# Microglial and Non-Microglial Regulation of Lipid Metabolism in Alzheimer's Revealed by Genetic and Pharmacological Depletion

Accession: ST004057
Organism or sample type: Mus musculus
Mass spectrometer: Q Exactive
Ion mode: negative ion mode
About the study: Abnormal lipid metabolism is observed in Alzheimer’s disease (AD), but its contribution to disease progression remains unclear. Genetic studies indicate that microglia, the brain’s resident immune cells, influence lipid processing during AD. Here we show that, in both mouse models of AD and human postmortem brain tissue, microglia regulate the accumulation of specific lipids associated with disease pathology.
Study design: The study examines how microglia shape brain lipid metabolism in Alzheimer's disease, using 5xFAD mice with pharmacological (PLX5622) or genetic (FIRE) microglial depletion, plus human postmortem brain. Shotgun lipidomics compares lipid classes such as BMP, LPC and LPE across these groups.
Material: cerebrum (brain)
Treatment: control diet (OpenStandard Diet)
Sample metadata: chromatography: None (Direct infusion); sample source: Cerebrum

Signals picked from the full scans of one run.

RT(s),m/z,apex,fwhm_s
225,598.706,2.3e4,11
225,590.675,1.7e4,9
225,609.286,1.7e4,7
225,725.489,1.5e4,7
225,785.550,1.5e4,20
225,952.946,1.3e4,16
225,712.368,1.3e4,12
225,640.293,1.2e4,5
225,606.738,1.1e4,3
225,736.438,9.6e3,5
225,618.446,1.4e4,4
225,581.512,1.2e4,24
225,591.460,1.2e4,3
225,836.576,1.1e4,11
226,943.800,2.1e4,12
226,660.446,5.1e4,2
226,634.946,4.9e4,4
226,956.920,4.2e4,3
226,841.923,4.1e4,2
226,676.440,4.1e4,4
226,748.483,3.9e4,5
226,793.435,3.7e4,8
226,658.938,3.6e4,3
226,836.941,3.1e4,8
226,626.444,2.8e4,7
226,834.947,2.5e4,6
226,600.944,2.5e4,6
226,735.978,2.4e4,5
226,959.922,2.3e4,6
226,850.927,2.3e4,5
226,992.416,2.2e4,17
226,600.703,2.2e4,5
226,551.953,2.1e4,5
226,723.476,2.1e4,7
226,580.646,2.1e4,3
226,840.932,2.0e4,7
226,760.439,2.0e4,7
226,559.470,2.0e4,6
226,983.916,1.9e4,8
226,841.530,1.9e4,6
226,726.499,1.8e4,7
226,683.470,1.8e4,11
226,575.268,1.8e4,7
226,772.984,1.8e4,12
226,588.678,1.7e4,11
226,796.510,1.7e4,8
226,575.466,1.7e4,11
226,588.300,1.6e4,15
226,797.546,1.5e4,5
226,614.462,1.5e4,14
226,892.423,1.4e4,8
226,705.294,1.4e4,5
226,630.958,1.4e4,21
226,854.494,1.4e4,8
226,585.451,1.4e4,3
226,922.918,1.3e4,5
226,796.985,1.3e4,13
226,630.375,1.3e4,3
226,820.560,1.3e4,6
226,577.454,1.3e4,8
226,575.954,1.3e4,5
226,678.402,1.3e4,7
226,820.947,1.3e4,4
226,909.869,1.2e4,5
226,578.649,1.2e4,19
226,581.432,1.1e4,5
226,888.479,1.1e4,10
228,806.543,2.1e4,5
228,883.924,1.9e4,10
228,613.299,1.8e4,14
228,798.534,1.7e4,8
228,779.560,1.7e4,12
228,772.483,1.4e4,8
228,856.508,1.4e4,6
228,736.438,1.3e4,9
228,721.519,1.1e4,14
229,812.540,2.1e4,14
229,656.443,1.3e4,7
229,924.932,1.2e4,3
229,733.933,1.2e4,6
229,610.732,1.1e4,7
229,639.460,1.0e4,7
230,733.289,1.1e4,13
231,594.238,1.1e4,5
231,810.436,1.5e4,5
231,704.958,9.7e3,6
231,874.932,9.2e3,5
232,892.615,1.1e4,4
232,880.508,1.1e4,14
232,608.735,1.8e4,20
232,630.375,1.0e4,5
232,944.803,9.5e3,9
233,550.777,1.2e4,8
233,834.560,1.1e4,4
233,887.607,1.1e4,10
233,986.887,1.0e4,8
233,933.920,9.1e3,3
233,845.563,9.1e3,4
233,736.390,1.8e4,9
233,900.923,1.6e4,8
233,596.710,1.1e4,10
233,952.946,7.8e3,4
235,614.462,1.2e4,9
236,888.847,8.8e3,4
236,986.782,8.8e3,3
236,834.566,7.7e3,5
236,943.424,1.3e4,10
236,957.921,1.0e4,12
236,551.953,9.5e3,5
236,594.237,9.0e3,4
236,964.864,8.2e3,4
237,686.855,1.3e4,9
238,858.943,7.6e3,4
238,554.344,6.5e3,4
